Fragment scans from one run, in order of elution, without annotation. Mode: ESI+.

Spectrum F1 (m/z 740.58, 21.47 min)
581.85	100
695.77	74
516.60	63
484.94	53
313.54	40
679.69	29
594.04	27
718.56	21
493.93	9

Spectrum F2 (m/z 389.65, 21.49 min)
371.55	100
278.54	88
389.98	83
334.43	49
259.15	36
166.70	36
149.04	17
329.65	4

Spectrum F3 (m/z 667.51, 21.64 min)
622.95	100
640.52	97
461.77	92
624.42	67

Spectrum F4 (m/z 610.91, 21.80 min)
610.67	100
355.80	59
354.85	43
299.72	39
579.24	21
507.98	21
371.74	21
298.58	21
415.35	18
373.44	16
516.52	12
284.26	12
511.45	9
239.48	9
220.87	8
550.11	8
592.83	6
370.78	3
513.52	2

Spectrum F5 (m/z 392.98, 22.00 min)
279.59	100
261.37	70
148.84	60
278.63	51
260.37	50
149.83	33
166.59	28
280.66	22
167.51	11
150.78	11
259.31	10
262.44	9
112.65	8
113.59	3
391.00	3
308.93	2
111.16	2
109.30	1
255.33	1
254.62	1

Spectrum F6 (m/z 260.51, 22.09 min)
242.63	100
260.82	75
187.81	11
224.34	11
213.73	10
227.56	10
184.65	9
182.67	9
210.48	8
140.33	7
196.76	7
241.75	6
243.87	6
160.69	5
167.88	4
225.61	4
246.46	4
201.96	4
85.66	4
219.32	4
217.48	3
215.61	3

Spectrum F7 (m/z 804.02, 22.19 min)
412.98	100
616.09	12
804.01	7
556.89	6
645.67	6
717.36	5
523.10	5
632.24	5
583.86	4
771.89	4
413.70	3
786.28	3
686.94	1
764.79	1

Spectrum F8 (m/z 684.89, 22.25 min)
428.72	100
429.77	49
358.42	20
684.95	17
666.60	8
359.47	7
354.73	6
593.75	5
355.85	5
298.43	4
372.54	4
444.66	4
285.91	3
238.73	3
371.39	2
563.21	2
447.19	2
460.39	2
445.49	2
642.10	2

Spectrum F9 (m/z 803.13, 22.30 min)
803.16	100
786.16	64
670.61	63
682.51	63
412.74	59
593.84	59
430.62	57
493.02	49
758.95	26
764.69	25
572.58	25
770.73	21
597.54	15
723.39	11

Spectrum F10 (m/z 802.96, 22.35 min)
803.27	100
755.81	43
640.81	43
412.70	32
615.78	28
706.95	24
758.88	12
726.99	6

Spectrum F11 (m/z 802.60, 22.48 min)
784.95	100
669.99	99
656.56	87
802.43	63
568.76	41
721.14	41
756.88	40
671.10	37
766.44	32
537.73	31
707.47	26
660.06	21
415.87	19
597.69	17
544.81	16

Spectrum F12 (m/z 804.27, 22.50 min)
412.98	100
803.89	14
802.65	8
414.02	8
645.56	7
587.22	6
690.54	5
729.95	3
714.78	3
559.74	2
299.84	2
757.10	2
789.86	1

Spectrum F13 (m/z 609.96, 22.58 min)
609.83	100
354.78	67
370.32	32
298.55	19
592.47	13
372.52	12
252.44	9
386.23	9
401.63	8
287.70	6
238.33	3
576.82	3

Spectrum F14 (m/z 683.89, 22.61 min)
428.70	100
358.35	23
683.90	17
354.71	4
412.82	2
342.38	1
385.78	1

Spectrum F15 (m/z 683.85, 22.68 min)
428.74	100
358.47	25
683.83	14
298.45	8
446.49	6
354.74	6
665.42	5
459.70	4
444.47	4
268.77	3
238.35	3
324.80	2
441.46	2
312.71	2
340.70	2
266.84	2
666.64	2
370.63	1
284.60	1
653.51	1

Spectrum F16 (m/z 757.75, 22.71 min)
298.50	100
502.69	63
428.72	47
358.34	26
354.76	17
280.72	16
282.37	13
757.58	9
297.30	8
264.83	6
284.65	6
266.89	6
312.48	5
344.65	5
356.55	5
414.59	5
740.56	5
342.44	3
268.63	3
296.38	2
537.71	2
459.77	1

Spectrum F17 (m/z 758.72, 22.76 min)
502.74	100
298.48	97
428.67	48
282.30	19
280.79	18
503.67	13
354.78	12
740.63	9
358.56	7
299.46	7
311.74	7
429.67	6
715.12	6
357.90	4
266.68	4
372.44	4
345.44	4
284.58	4
713.82	4
758.77	3
414.93	3
297.06	3

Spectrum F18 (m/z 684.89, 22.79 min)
428.74	100
429.78	54
358.27	20
359.45	13
684.78	10
354.58	10
682.88	10
419.55	5
650.68	4
284.66	4
355.78	4
444.81	3
307.35	3
571.09	2
460.19	2

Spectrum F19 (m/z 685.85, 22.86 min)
429.75	100
430.75	81
428.72	74
685.98	30
358.70	14
360.00	12
356.08	12
354.92	11
460.05	8
356.80	6
284.75	5
667.85	4
445.51	4
360.69	3
372.46	3
462.70	3

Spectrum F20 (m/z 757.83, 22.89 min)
298.41	100
502.68	74
428.72	26
358.31	24
266.77	9
280.82	8
284.58	7
344.52	7
282.50	7
372.32	6
238.30	6
444.96	6
414.72	5
534.74	5
342.31	5
312.67	5
388.55	4
669.83	3
572.89	3
296.36	3
518.72	2
501.78	2

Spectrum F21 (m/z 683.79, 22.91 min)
428.73	100
358.36	48
683.45	16
354.75	15
298.42	7
444.75	7
340.66	7
238.36	4
342.64	3
651.94	3
356.93	3
284.22	2
650.34	2
266.76	2
460.29	1
521.27	1

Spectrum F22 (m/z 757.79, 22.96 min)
298.49	100
502.66	47
358.39	26
428.69	24
297.73	15
266.59	15
282.51	13
725.55	10
757.99	9
280.90	8
354.80	7
357.45	6
414.73	5
238.82	4
312.38	4
501.91	4
372.40	3
296.86	3
683.91	3
324.94	2
743.90	2
595.80	2

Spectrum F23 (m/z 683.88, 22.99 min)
428.71	100
358.55	20
683.74	19
354.79	12
357.84	9
372.36	4
459.82	3
629.80	3
446.20	3
268.75	2
238.68	2
427.40	2
639.86	2
444.84	2
284.59	1
460.54	1
267.06	1

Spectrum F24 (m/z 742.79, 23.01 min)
743.02	100
583.77	35
563.00	31
724.85	13
534.13	12
682.65	10
728.62	9
724.17	8

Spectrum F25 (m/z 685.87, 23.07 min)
428.77	100
429.78	96
430.71	92
358.35	25
360.44	23
359.47	22
445.61	17
685.76	16
667.53	16
355.63	15
461.66	11
354.90	8
387.64	8
294.54	7
286.75	6
372.39	6
416.80	6
268.74	5
528.63	5
374.36	5
581.07	4
238.28	3

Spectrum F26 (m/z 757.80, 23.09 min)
298.42	100
502.64	92
428.71	60
358.21	26
280.91	16
297.62	15
757.85	12
282.43	12
266.70	11
414.78	10
312.63	9
501.99	8
740.68	8
297.01	6
341.83	4
238.50	3
354.65	3
344.45	2
342.48	2
595.11	2
444.92	2
284.41	2

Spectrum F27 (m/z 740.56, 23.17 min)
582.04	100
724.02	96
694.88	93
710.66	70
512.12	47
740.85	44
580.88	25
286.71	17
718.25	15

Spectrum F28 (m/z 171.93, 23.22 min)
154.69	100
171.72	55
153.69	47
152.47	18
138.35	9
85.62	9
110.82	9
144.82	8
115.40	7
101.66	6
125.66	4
84.86	4
141.74	4

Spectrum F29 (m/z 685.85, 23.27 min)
429.81	100
428.81	92
430.69	71
358.50	31
684.13	27
356.68	16
360.35	10
667.77	8
685.96	8
359.33	7
354.77	7
284.79	7
294.38	6
445.48	5
446.43	5
299.08	5
490.19	5
353.19	5
374.40	5
497.35	4
460.24	4
341.32	4

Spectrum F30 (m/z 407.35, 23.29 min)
406.97	100
388.53	68
405.78	45
276.50	44
270.74	42
164.83	37
392.45	32
294.63	31
148.73	27
165.64	25
371.92	23
253.57	22
278.90	21
349.00	18
346.99	17
378.58	16
166.73	15
260.23	14
396.43	12
390.75	11
300.79	10
207.76	9

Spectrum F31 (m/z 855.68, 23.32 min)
846.03	100
810.96	37
740.03	35
783.98	15

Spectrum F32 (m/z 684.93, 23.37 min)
428.73	100
429.75	59
358.45	18
684.78	14
359.57	12
682.99	9
354.77	9
355.73	6
444.66	5
460.30	5
666.68	4
461.22	3
267.00	3
340.70	2
386.33	2
428.01	2
372.46	2
341.84	2

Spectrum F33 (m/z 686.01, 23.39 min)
430.70	100
685.88	56
428.75	55
429.77	52
358.43	14
360.48	14
359.49	12
284.45	8
355.59	6
357.58	6
374.38	5
238.42	5
300.53	5
373.61	5
652.48	4
356.57	3
460.36	3
268.84	3
668.00	3
285.13	3
448.08	2
340.99	2

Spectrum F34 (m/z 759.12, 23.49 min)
502.71	100
298.42	96
503.70	53
758.83	33
299.52	28
428.75	27
429.74	25
757.16	23
358.47	16
266.77	15
282.32	13
740.64	12
741.53	9
280.89	9
354.76	8
312.82	6
355.76	6
357.52	5
600.89	4
283.51	4
284.57	4
415.03	3

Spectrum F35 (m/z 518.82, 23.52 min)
298.31	100
502.43	23
329.04	16
237.83	10
376.56	9
361.68	7
406.10	7
518.93	3
489.51	2

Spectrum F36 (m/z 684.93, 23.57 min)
428.79	100
429.79	96
684.84	35
354.76	17
358.67	16
359.55	10
355.93	9
444.71	5
235.78	4
666.06	4
459.99	3
282.35	3
371.38	2
373.32	2
446.01	2
460.75	2

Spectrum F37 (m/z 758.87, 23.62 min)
298.42	100
502.68	94
428.64	45
503.62	41
299.49	20
280.93	18
359.52	15
282.15	13
312.38	11
354.84	10
740.70	10
429.80	10
518.41	8
358.36	8
757.05	6
758.59	6
740.03	5
266.87	5
427.80	4
355.70	3
264.99	3
444.89	3

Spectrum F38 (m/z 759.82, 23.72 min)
298.45	100
503.71	94
428.68	62
504.76	62
502.62	57
299.52	53
300.43	45
429.75	45
281.03	40
430.67	31
741.64	15
359.66	15
355.67	15
759.90	14
312.45	13
266.72	13
415.83	11
360.59	10
416.70	10
283.12	10
281.92	9
518.90	9

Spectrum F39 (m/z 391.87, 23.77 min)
278.66	100
148.83	70
260.34	62
166.64	31
259.44	7
112.43	6
277.68	4
258.51	4
279.75	3
149.54	2

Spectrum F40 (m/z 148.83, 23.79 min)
148.81	100
116.57	7
129.85	5
130.58	5
72.72	3
134.28	2
120.35	1

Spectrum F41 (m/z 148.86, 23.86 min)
148.84	100
116.49	14
130.91	12
130.13	12
72.66	11
85.94	7
121.17	6
102.43	3
134.39	2

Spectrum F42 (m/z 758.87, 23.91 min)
298.49	100
502.68	94
428.73	48
503.72	35
299.54	20
429.70	18
740.65	16
358.38	14
280.85	12
359.52	11
296.74	9
354.78	9
414.74	7
281.74	6
758.73	6
355.80	6
282.85	5
266.81	5
249.13	5
415.70	4
312.47	4
427.89	4

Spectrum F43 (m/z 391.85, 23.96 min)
278.62	100
148.84	60
260.43	45
166.67	28
259.76	6
112.51	6
259.06	5
279.75	2
180.59	2
277.20	2
165.80	2
162.70	1
149.88	1
111.65	1

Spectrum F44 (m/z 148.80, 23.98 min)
148.76	100
116.47	9
130.63	6
107.02	4
120.72	4
133.74	3
85.75	3
115.63	2
100.67	2
72.90	1
134.52	1

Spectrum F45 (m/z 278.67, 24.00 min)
204.55	100
166.49	47
148.80	44
260.77	37
278.78	23
180.54	11
232.83	8
202.45	8
222.67	7
203.44	7
259.69	7
149.44	6
177.79	5
249.62	5
261.81	5
242.80	4
87.55	4
250.23	4

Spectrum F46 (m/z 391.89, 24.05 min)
278.65	100
148.87	68
260.47	57
166.64	38
259.76	13
112.64	5
279.77	4
258.97	3
277.72	3
149.91	2
257.34	2
165.84	2
111.97	1
276.61	1
256.06	1
180.57	1
389.88	1
111.35	1

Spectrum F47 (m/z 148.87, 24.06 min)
148.90	100
72.65	7
130.29	6
131.64	5
116.03	3
58.84	3
116.64	3
120.74	3
132.84	1
115.34	1
135.00	1

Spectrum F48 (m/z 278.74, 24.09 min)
204.47	100
148.74	35
166.60	25
278.87	20
246.36	9
149.55	8
219.03	8
249.63	7
264.20	6
260.63	6
196.13	3
214.79	3
261.98	3
271.52	2
202.84	2
156.31	1
242.99	1

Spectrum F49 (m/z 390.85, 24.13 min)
148.87	100
278.65	86
166.64	52
260.35	32
112.57	4
277.74	4
259.09	3
162.77	2
165.84	2
180.78	1
256.18	1

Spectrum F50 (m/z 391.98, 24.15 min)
278.66	100
260.31	98
148.85	70
166.61	30
279.59	10
112.55	5
278.03	4
258.90	4
258.01	4
149.92	3
167.79	3
253.84	3
261.34	1
256.63	1

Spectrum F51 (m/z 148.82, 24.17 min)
148.78	100
116.56	8
130.76	4
130.06	3
70.40	2
72.54	2

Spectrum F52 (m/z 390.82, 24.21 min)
148.86	100
278.65	93
166.62	48
260.37	24
277.99	6
112.54	4
259.43	3
180.55	1

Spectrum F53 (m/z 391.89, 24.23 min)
278.64	100
148.89	69
260.39	55
166.62	24
112.44	6
259.52	5
258.68	3
279.66	2
257.62	2
150.07	2
277.80	2
390.11	1
255.49	1

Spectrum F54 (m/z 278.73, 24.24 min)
204.49	100
148.74	44
166.58	30
278.83	19
260.02	19
203.32	11
250.59	9
261.28	9
264.21	6
222.87	5
242.86	5
224.32	3
218.30	3
100.73	2
182.44	2
146.78	2
251.70	2
228.65	1
165.28	1

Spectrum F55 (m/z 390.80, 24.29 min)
148.84	100
278.60	78
166.63	50
260.35	27
112.57	3
180.70	3
259.16	2
165.37	2
162.85	1
277.46	1

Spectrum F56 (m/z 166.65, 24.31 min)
166.86	100
148.79	24
134.40	11
152.34	8
149.42	7
142.70	5
148.00	3
122.44	3
138.86	3
140.08	3
106.58	2
120.60	2
136.49	2
96.83	1
83.57	1
108.69	1

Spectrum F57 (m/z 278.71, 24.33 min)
204.55	100
166.60	32
148.85	27
260.40	15
278.76	15
203.81	9
261.24	8
226.49	5
170.66	4
133.45	4
203.19	4
198.56	3
220.33	3
178.91	3
249.59	3
163.04	3
199.98	2
162.30	2
227.54	1
232.87	1

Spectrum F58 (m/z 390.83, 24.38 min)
148.87	100
278.65	69
166.63	48
260.41	33
112.54	6
277.82	3
259.68	3
165.73	2
180.66	1
258.97	1
148.19	1

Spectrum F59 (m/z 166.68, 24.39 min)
166.73	100
148.78	62
106.70	11
134.57	7
124.82	6
138.75	6
120.79	2
119.76	1

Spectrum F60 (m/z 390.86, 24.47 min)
148.81	100
278.65	64
166.63	51
260.39	26
278.01	7
259.52	5
112.51	3
180.55	2
162.85	2
258.16	1
165.89	1

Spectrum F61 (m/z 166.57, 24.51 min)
166.75	100
148.80	68
148.18	14
120.95	8
146.96	4
152.49	4
106.77	4
138.23	1

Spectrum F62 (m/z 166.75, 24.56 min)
166.87	100
148.74	85
137.46	12
138.61	10
152.55	6
122.89	5
147.62	4
151.24	3

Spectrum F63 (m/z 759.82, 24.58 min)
503.68	100
298.44	86
504.72	65
502.65	56
299.40	33
300.53	32
429.75	30
428.86	25
360.43	18
358.32	14
280.96	14
428.13	13
312.62	12
267.74	12
359.38	11
282.71	9
284.66	9
430.56	8
534.25	8
313.76	8
266.63	8
741.31	8

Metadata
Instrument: LCQ Advantage
Run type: medium control
Treatment: untreated
Dataset: Biofilm inhibitor taurolithocholic acid alters colony morphology, specialized metabolism, and virulence of Pseudomonas aeruginosa
